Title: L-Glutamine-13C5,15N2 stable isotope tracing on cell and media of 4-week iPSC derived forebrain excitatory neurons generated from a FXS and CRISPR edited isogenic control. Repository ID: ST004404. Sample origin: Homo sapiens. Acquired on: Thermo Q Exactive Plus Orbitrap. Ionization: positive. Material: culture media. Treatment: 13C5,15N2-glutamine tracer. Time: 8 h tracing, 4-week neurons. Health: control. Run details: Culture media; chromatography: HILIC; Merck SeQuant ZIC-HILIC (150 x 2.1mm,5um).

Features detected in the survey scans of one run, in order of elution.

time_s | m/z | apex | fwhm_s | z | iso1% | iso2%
555 | 215.158 | 4.0e4 | 16 | - | - | -
557 | 469.106 | 5.4e5 | 13 | 1 | 26 | 10
557 | 474.123 | 1.4e5 | 13 | - | - | -
557 | 545.987 | 1.3e5 | 13 | - | - | -
557 | 589.028 | 7.7e4 | 12 | - | - | -
557 | 457.926 | 7.3e4 | 14 | - | - | -
557 | 466.021 | 6.9e4 | 13 | - | - | -
557 | 143.024 | 6.0e4 | 16 | - | - | -
557 | 206.067 | 5.1e4 | 30 | - | - | -
557 | 398.232 | 4.5e4 | 16 | - | - | -
557 | 81.070 | 3.7e4 | 16 | - | - | -
557 | 137.107 | 3.7e4 | 13 | - | - | -
558 | 567.969 | 6.4e4 | 9 | - | - | -
558 | 318.129 | 5.8e4 | 23 | - | - | -
558 | 178.036 | 4.0e4 | 12 | - | - | -
559 | 379.936 | 3.3e5 | 17 | - | - | -
559 | 502.945 | 2.7e5 | 12 | - | - | -
559 | 173.165 | 4.2e4 | 12 | - | - | -
561 | 524.927 | 1.1e5 | 14 | - | - | -
561 | 439.903 | 6.9e4 | 17 | - | - | -
561 | 102.067 | 5.1e4 | 20 | - | - | -
561 | 134.071 | 4.6e4 | 9 | - | - | -
562 | 203.007 | 3.1e5 | 42 | - | - | -
562 | 293.098 | 8.8e4 | 43 | - | - | -
562 | 232.140 | 6.1e4 | 10 | - | - | -
562 | 111.057 | 4.5e4 | 17 | - | - | -
562 | 197.129 | 4.0e4 | 10 | - | - | -
562 | 209.165 | 3.9e4 | 12 | - | - | -
562 | 310.091 | 3.9e4 | 17 | - | - | -
562 | 214.108 | 3.6e4 | 10 | - | - | -
564 | 144.982 | 8.2e5 | 11 | - | - | -
564 | 459.903 | 6.0e5 | 13 | - | - | -
564 | 268.103 | 2.5e5 | 16 | - | - | -
564 | 481.885 | 1.9e5 | 16 | - | - | -
564 | 357.934 | 1.4e5 | 27 | - | - | -
564 | 519.870 | 8.5e4 | 14 | - | - | -
564 | 402.056 | 6.9e4 | 17 | - | - | -
564 | 180.102 | 6.4e4 | 43 | - | - | -
564 | 556.794 | 6.3e4 | 9 | - | - | -
564 | 183.113 | 5.3e4 | 10 | - | - | -
564 | 256.928 | 4.5e4 | 17 | - | - | -
564 | 166.123 | 4.5e4 | 13 | - | - | -
564 | 194.154 | 4.3e4 | 20 | - | - | -
564 | 168.113 | 4.1e4 | 13 | - | - | -
564 | 209.190 | 4.0e4 | 19 | - | - | -
564 | 129.055 | 3.4e4 | 9 | - | - | -
565 | 336.894 | 3.7e5 | 19 | - | - | -
565 | 98.985 | 3.4e5 | 13 | - | - | -
565 | 140.011 | 2.1e5 | 17 | - | - | -
565 | 288.084 | 1.5e5 | 11 | - | - | -
565 | 433.887 | 1.1e5 | 17 | - | - | -
565 | 599.836 | 5.9e4 | 9 | - | - | -
565 | 205.004 | 5.7e4 | 17 | - | - | -
565 | 260.053 | 5.3e4 | 6 | - | - | -
565 | 116.011 | 5.1e4 | 9 | - | - | -
565 | 503.866 | 4.7e4 | 7 | - | - | -
565 | 170.081 | 4.3e4 | 19 | - | - | -
565 | 286.310 | 3.9e4 | 26 | - | - | -
567 | 416.860 | 8.0e5 | 16 | - | - | -
567 | 263.124 | 7.0e5 | 16 | 1 | 13 | -
567 | 335.074 | 3.0e5 | 13 | - | - | -
567 | 243.026 | 2.6e5 | 22 | - | - | -
567 | 310.098 | 1.3e5 | 43 | - | - | -
567 | 414.884 | 1.3e5 | 29 | - | - | -
567 | 244.085 | 6.9e4 | 9 | - | - | -
567 | 196.961 | 6.4e4 | 13 | - | - | -
567 | 373.911 | 6.4e4 | 23 | - | - | -
567 | 99.045 | 4.6e4 | 10 | - | - | -
567 | 120.056 | 4.5e4 | 24 | - | - | -
567 | 275.934 | 4.2e4 | 13 | - | - | -
567 | 290.269 | 4.1e4 | 23 | - | - | -
567 | 135.117 | 3.9e4 | 9 | - | - | -
567 | 131.053 | 3.9e4 | 9 | - | - | -
568 | 74.061 | 8.5e5 | 29 | - | - | -
568 | 438.842 | 3.1e5 | 19 | - | - | -
568 | 306.095 | 1.7e5 | 14 | - | - | -
568 | 218.984 | 1.2e5 | 48 | - | - | -
568 | 300.984 | 1.1e5 | 23 | - | - | -
568 | 109.029 | 9.4e4 | 16 | - | - | -
568 | 138.066 | 9.1e4 | 46 | - | - | -
568 | 128.144 | 6.0e4 | 48 | - | - | -
568 | 127.039 | 5.5e4 | 23 | - | - | -
568 | 297.242 | 5.4e4 | 19 | - | - | -
568 | 286.958 | 4.7e4 | 17 | - | - | -
568 | 164.107 | 4.7e4 | 11 | - | - | -
568 | 353.921 | 4.6e4 | 9 | - | - | -
568 | 84.064 | 4.5e4 | 26 | - | - | -
568 | 654.770 | 3.6e4 | 10 | - | - | -
569 | 96.081 | 7.2e5 | 30 | - | - | -
569 | 283.019 | 1.5e5 | 13 | - | - | -
569 | 338.076 | 1.4e5 | 23 | - | - | -
569 | 396.861 | 1.2e5 | 19 | - | - | -
569 | 461.919 | 1.1e5 | 22 | - | - | -
569 | 155.011 | 8.3e4 | 14 | - | - | -
569 | 476.827 | 6.7e4 | 10 | - | - | -
569 | 234.185 | 5.9e4 | 45 | - | - | -
569 | 238.180 | 4.3e4 | 17 | - | - | -
569 | 156.991 | 3.3e4 | 7 | - | - | -
571 | 118.087 | 8.7e5 | 78 | - | - | -
571 | 276.155 | 2.7e5 | 14 | - | - | -
571 | 120.012 | 7.2e4 | 14 | - | - | -
571 | 150.067 | 4.6e4 | 24 | - | - | -
571 | 192.138 | 4.4e4 | 13 | - | - | -
572 | 133.125 | 7.0e5 | 7 | - | - | -
572 | 155.118 | 1.6e5 | 20 | - | - | -
572 | 320.021 | 1.2e5 | 17 | - | - | -
572 | 186.113 | 6.8e4 | 27 | - | - | -
572 | 239.128 | 6.2e4 | 40 | - | - | -
572 | 430.862 | 5.7e4 | 10 | - | - | -
572 | 286.238 | 5.5e4 | 40 | - | - | -
572 | 290.146 | 4.6e4 | 11 | - | - | -
572 | 226.180 | 3.5e4 | 11 | - | - | -
574 | 209.059 | 5.7e5 | 20 | 1 | 8 | -
574 | 134.027 | 1.2e5 | 17 | - | - | -
574 | 104.099 | 9.6e4 | 16 | - | - | -
574 | 460.824 | 8.6e4 | 20 | - | - | -
574 | 224.072 | 6.2e4 | 13 | - | - | -
574 | 174.113 | 4.6e4 | 7 | - | - | -
574 | 311.269 | 3.7e4 | 7 | - | - | -
575 | 319.072 | 4.7e5 | 14 | - | - | -
575 | 88.022 | 2.1e5 | 40 | - | - | -
575 | 233.113 | 6.6e4 | 13 | - | - | -
575 | 267.065 | 6.0e4 | 14 | - | - | -
575 | 185.184 | 3.6e4 | 11 | - | - | -
577 | 172.144 | 3.2e5 | 19 | - | - | -
577 | 447.068 | 3.2e5 | 17 | - | - | -
577 | 239.139 | 3.1e5 | 457 | - | - | -
577 | 104.102 | 3.1e5 | 16 | - | - | -
577 | 324.059 | 2.6e5 | 17 | - | - | -
577 | 237.016 | 2.1e5 | 17 | - | - | -
577 | 245.057 | 1.2e5 | 13 | - | - | -
577 | 569.219 | 1.1e5 | 10 | - | - | -
577 | 313.029 | 1.1e5 | 19 | - | - | -
577 | 278.994 | 6.8e4 | 16 | - | - | -
577 | 160.043 | 6.7e4 | 7 | - | - | -
577 | 215.158 | 6.0e4 | 10 | - | - | -
577 | 325.056 | 5.9e4 | 14 | - | - | -
577 | 122.060 | 4.6e4 | 22 | - | - | -
578 | 219.005 | 4.6e5 | 14 | - | - | -
578 | 105.104 | 3.3e5 | 9 | - | - | -
578 | 132.115 | 1.6e5 | 13 | - | - | -
578 | 262.140 | 9.7e4 | 17 | - | - | -
578 | 649.022 | 6.5e4 | 26 | - | - | -
578 | 165.102 | 6.3e4 | 106 | - | - | -
578 | 306.005 | 5.4e4 | 9 | - | - | -
578 | 133.076 | 5.3e4 | 22 | - | - | -
578 | 322.016 | 5.1e4 | 10 | - | - | -
578 | 149.096 | 4.3e4 | 22 | - | - | -
580 | 96.081 | 7.3e5 | 13 | - | - | -
580 | 273.037 | 1.7e5 | 20 | - | - | -
580 | 389.132 | 1.4e5 | 16 | - | - | -
580 | 358.876 | 1.3e5 | 19 | - | - | -
580 | 448.065 | 1.1e5 | 14 | - | - | -
580 | 259.190 | 8.5e4 | 27 | - | - | -
580 | 184.133 | 7.0e4 | 36 | - | - | -
580 | 235.181 | 6.2e4 | 12 | - | - | -
580 | 191.180 | 5.6e4 | 40 | - | - | -
581 | 179.049 | 6.5e4 | 43 | - | - | -
581 | 212.212 | 6.3e4 | 64 | - | - | -
581 | 150.092 | 5.2e4 | 50 | - | - | -
581 | 244.033 | 5.1e4 | 10 | - | - | -
581 | 81.071 | 4.3e4 | 16 | - | - | -
581 | 179.093 | 3.8e4 | 16 | - | - | -
582 | 461.188 | 1.5e5 | 19 | - | - | -
582 | 336.105 | 1.3e5 | 14 | - | - | -
582 | 140.053 | 1.3e5 | 13 | - | - | -
582 | 243.074 | 1.1e5 | 17 | - | - | -
582 | 258.663 | 8.0e4 | 14 | - | - | -
582 | 149.082 | 7.6e4 | 77 | - | - | -
582 | 137.126 | 7.1e4 | 9 | - | - | -
582 | 380.858 | 7.0e4 | 19 | - | - | -
582 | 197.129 | 6.5e4 | 148 | - | - | -
582 | 137.082 | 6.1e4 | 135 | - | - | -
582 | 87.056 | 5.4e4 | 16 | - | - | -
582 | 167.118 | 4.9e4 | 45 | - | - | -
584 | 104.111 | 4.2e5 | 13 | - | - | -
584 | 104.113 | 2.6e5 | 13 | - | - | -
584 | 303.048 | 2.3e5 | 17 | - | - | -
584 | 104.115 | 1.4e5 | 17 | - | - | -
584 | 195.113 | 6.0e4 | 20 | - | - | -
584 | 365.105 | 5.3e4 | 19 | - | - | -
584 | 127.051 | 4.0e4 | 17 | - | - | -
585 | 562.155 | 2.2e5 | 14 | - | - | -
585 | 97.029 | 1.5e5 | 10 | - | - | -
585 | 455.090 | 1.3e5 | 16 | - | - | -
585 | 220.009 | 8.3e4 | 17 | - | - | -
585 | 172.112 | 6.1e4 | 17 | - | - | -
585 | 120.102 | 5.2e4 | 12 | - | - | -
585 | 215.103 | 4.9e4 | 17 | - | - | -
585 | 159.100 | 4.5e4 | 32 | - | - | -
587 | 87.092 | 8.5e5 | 79 | - | - | -
587 | 212.085 | 8.7e4 | 46 | - | - | -
587 | 220.118 | 6.1e4 | 46 | - | - | -
587 | 206.067 | 6.0e4 | 23 | - | - | -
588 | 198.028 | 8.8e5 | 14 | - | - | -
588 | 406.006 | 4.6e5 | 17 | 1 | 19 | 17
588 | 725.926 | 1.5e5 | 25 | 1 | 41 | -
588 | 388.181 | 1.4e5 | 32 | - | - | -
588 | 186.016 | 1.2e5 | 14 | - | - | -
588 | 567.970 | 9.0e4 | 29 | - | - | -
